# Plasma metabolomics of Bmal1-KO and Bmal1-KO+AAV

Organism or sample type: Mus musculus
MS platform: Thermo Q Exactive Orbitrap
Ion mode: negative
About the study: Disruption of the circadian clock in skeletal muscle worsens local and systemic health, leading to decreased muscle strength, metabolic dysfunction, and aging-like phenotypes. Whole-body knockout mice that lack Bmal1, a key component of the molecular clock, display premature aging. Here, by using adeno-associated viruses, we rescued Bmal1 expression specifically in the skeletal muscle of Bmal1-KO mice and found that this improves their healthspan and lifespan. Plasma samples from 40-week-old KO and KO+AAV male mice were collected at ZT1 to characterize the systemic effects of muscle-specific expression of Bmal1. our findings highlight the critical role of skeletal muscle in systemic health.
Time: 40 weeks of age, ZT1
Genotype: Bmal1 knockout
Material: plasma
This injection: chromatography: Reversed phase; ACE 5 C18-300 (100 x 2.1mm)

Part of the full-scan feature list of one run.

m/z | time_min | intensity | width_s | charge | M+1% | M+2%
209.045 | 8.81 | 5.5e6 | 3 | 1 | 11 | 1
153.019 | 8.87 | 6.4e6 | 5 | 1 | 8 | 1
165.055 | 8.91 | 8.7e6 | 3 | 1 | 10 | 1
233.043 | 8.91 | 1.0e6 | 3 | 1 | 11 | 2
206.082 | 8.95 | 7.4e6 | 3 | 1 | 12 | 1
231.077 | 9.04 | 1.9e6 | 3 | 1 | 14 | 1
236.093 | 9.06 | 2.5e6 | 3 | 1 | 13 | 2
253.017 | 9.08 | 2.3e6 | 3 | 1 | 13 | 4
163.040 | 9.11 | 2.9e6 | 3 | 1 | 9 | -
197.082 | 9.17 | 1.1e6 | 3 | 1 | 11 | 1
206.082 | 9.21 | 1.6e7 | 2 | 1 | 13 | 1
274.069 | 9.21 | 1.6e6 | 2 | 1 | 13 | 2
202.051 | 9.24 | 9.4e5 | 7 | 1 | 13 | -
251.130 | 9.34 | 1.0e6 | 3 | - | - | -
164.035 | 9.34 | 9.3e5 | 3 | 1 | 9 | -
268.155 | 9.35 | 1.9e6 | 2 | 1 | 16 | 2
245.093 | 9.35 | 3.5e6 | 2 | 1 | 14 | 1
199.007 | 9.38 | 1.1e7 | 3 | 1 | 9 | 4
273.170 | 9.38 | 1.2e6 | 5 | 1 | 14 | 2
187.097 | 9.38 | 1.9e7 | 3 | 1 | 10 | 1
209.079 | 9.38 | 1.9e6 | 3 | 1 | 9 | 1
204.066 | 9.39 | 3.6e7 | 3 | 1 | 12 | 1
272.054 | 9.39 | 3.2e6 | 3 | 1 | 13 | 2
514.284 | 9.44 | 9.7e5 | 3 | 1 | 28 | 8
186.113 | 9.45 | 1.8e6 | 3 | 1 | 10 | 1
204.066 | 9.53 | 1.2e7 | 3 | 1 | 12 | 1
272.054 | 9.53 | 1.2e6 | 3 | 1 | 12 | 2
186.113 | 9.54 | 4.6e6 | 3 | 1 | 10 | 1
227.092 | 9.66 | 9.7e6 | 3 | 1 | 12 | 2
198.113 | 9.76 | 2.2e6 | 3 | 1 | 11 | 1
159.102 | 9.85 | 6.8e6 | 3 | 1 | 9 | 1
321.043 | 9.85 | 6.3e6 | 3 | 1 | 17 | 4
198.113 | 9.85 | 2.5e6 | 3 | 1 | 11 | 1
227.090 | 9.85 | 9.3e5 | 3 | 1 | 11 | 1
112.985 | 9.88 | 5.4e6 | 121 | 1 | 2 | 1
174.956 | 9.88 | 1.4e6 | 120 | 1 | 4 | 1
201.113 | 9.88 | 1.9e6 | 4 | 1 | 10 | 1
144.045 | 9.89 | 2.7e7 | 3 | 1 | 10 | -
201.113 | 10.00 | 2.5e6 | 3 | 1 | 11 | 1
309.101 | 10.01 | 2.5e6 | 3 | 1 | 14 | 4
514.284 | 10.01 | 1.5e6 | 3 | 1 | 29 | 8
393.228 | 10.07 | 9.5e5 | 3 | 1 | 25 | 4
230.057 | 10.10 | 2.1e6 | 2 | 1 | 12 | 1
209.036 | 10.12 | 3.0e6 | 2 | 1 | 9 | 2
305.088 | 10.12 | 1.9e7 | 2 | 1 | 15 | 3
304.081 | 10.12 | 1.6e6 | 2 | - | - | -
141.049 | 10.13 | 1.3e8 | 3 | 1 | 8 | 1
97.059 | 10.13 | 1.2e6 | 3 | 1 | 7 | -
140.043 | 10.13 | 5.6e6 | 3 | - | - | -
444.157 | 10.13 | 1.9e6 | 2 | 1 | 23 | 5
206.046 | 10.15 | 1.9e8 | 3 | - | - | -
163.040 | 10.15 | 5.0e6 | 3 | - | - | -
208.051 | 10.15 | 2.2e6 | 3 | 1 | 9 | -
280.119 | 10.16 | 1.1e8 | 3 | 1 | 15 | 2
561.244 | 10.16 | 2.2e7 | 2 | 1 | 33 | 7
583.226 | 10.16 | 1.4e7 | 3 | 1 | 31 | 7
119.050 | 10.16 | 3.8e6 | 3 | 1 | 9 | -
137.024 | 10.16 | 1.7e6 | 4 | 1 | 8 | -
261.043 | 10.16 | 1.5e6 | 3 | 1 | 12 | -
207.049 | 10.16 | 2.1e7 | 3 | - | - | -
348.106 | 10.18 | 6.3e6 | 4 | 1 | 17 | -
319.129 | 10.19 | 1.9e6 | 3 | 1 | 18 | 4
305.088 | 10.20 | 1.8e6 | 2 | 1 | 19 | 3
173.118 | 10.20 | 4.7e6 | 3 | 1 | 9 | 1
211.097 | 10.20 | 1.0e6 | 2 | 1 | 12 | 2
200.129 | 10.21 | 2.3e6 | 3 | 1 | 11 | -
174.956 | 10.31 | 1.4e6 | 81 | - | - | -
159.102 | 10.39 | 1.3e6 | 3 | 1 | 9 | 1
200.129 | 10.50 | 1.2e6 | 3 | 1 | 11 | 1
215.128 | 10.58 | 1.9e6 | 3 | 1 | 12 | 1
242.176 | 10.68 | 1.5e6 | 3 | 1 | 14 | 1
202.051 | 10.69 | 9.4e5 | 3 | 1 | 11 | 1
257.176 | 10.72 | 9.7e5 | 3 | 1 | 16 | 2
391.212 | 10.78 | 7.8e6 | 3 | 1 | 24 | 4
222.113 | 10.90 | 1.0e6 | 3 | 1 | 13 | 1
156.066 | 11.03 | 5.1e7 | 3 | 1 | 8 | 1
230.139 | 11.03 | 2.2e7 | 3 | 1 | 12 | 1
298.127 | 11.03 | 5.3e6 | 3 | 1 | 13 | 2
483.268 | 11.03 | 1.7e6 | 2 | 1 | 25 | 5
187.134 | 11.06 | 2.1e6 | 3 | 1 | 10 | 1
329.233 | 11.09 | 1.0e6 | 3 | 1 | 21 | 3
344.153 | 11.12 | 1.7e6 | 3 | 1 | 19 | 3
229.144 | 11.13 | 2.1e6 | 3 | 1 | 11 | 1
329.233 | 11.21 | 1.1e6 | 3 | 1 | 21 | 3
359.189 | 11.21 | 9.9e5 | 4 | 1 | 19 | 4
179.071 | 11.27 | 2.1e6 | 3 | 1 | 5 | -
226.145 | 11.43 | 1.4e6 | 3 | 1 | 13 | 1
237.113 | 11.44 | 1.8e6 | 3 | 1 | 15 | 1
187.134 | 11.45 | 4.2e6 | 3 | 1 | 12 | 1
188.951 | 11.47 | 2.1e6 | 3 | 1 | 8 | 67
332.111 | 11.53 | 6.9e6 | 6 | 1 | 17 | 3
91.003 | 11.54 | 4.0e6 | 745 | - | - | -
838.350 | 11.55 | 1.5e6 | 2 | 1 | 53 | 20
529.255 | 11.55 | 4.1e7 | 2 | 1 | 32 | 7
551.236 | 11.55 | 1.5e7 | 2 | 1 | 34 | 6
264.124 | 11.56 | 2.1e8 | 3 | 1 | 16 | 2
91.055 | 11.56 | 1.8e6 | 3 | 1 | 9 | -
190.051 | 11.56 | 4.4e8 | 3 | 1 | 11 | 1
147.045 | 11.56 | 1.3e7 | 3 | 1 | 10 | -
190.323 | 11.56 | 1.0e6 | 2 | - | - | -
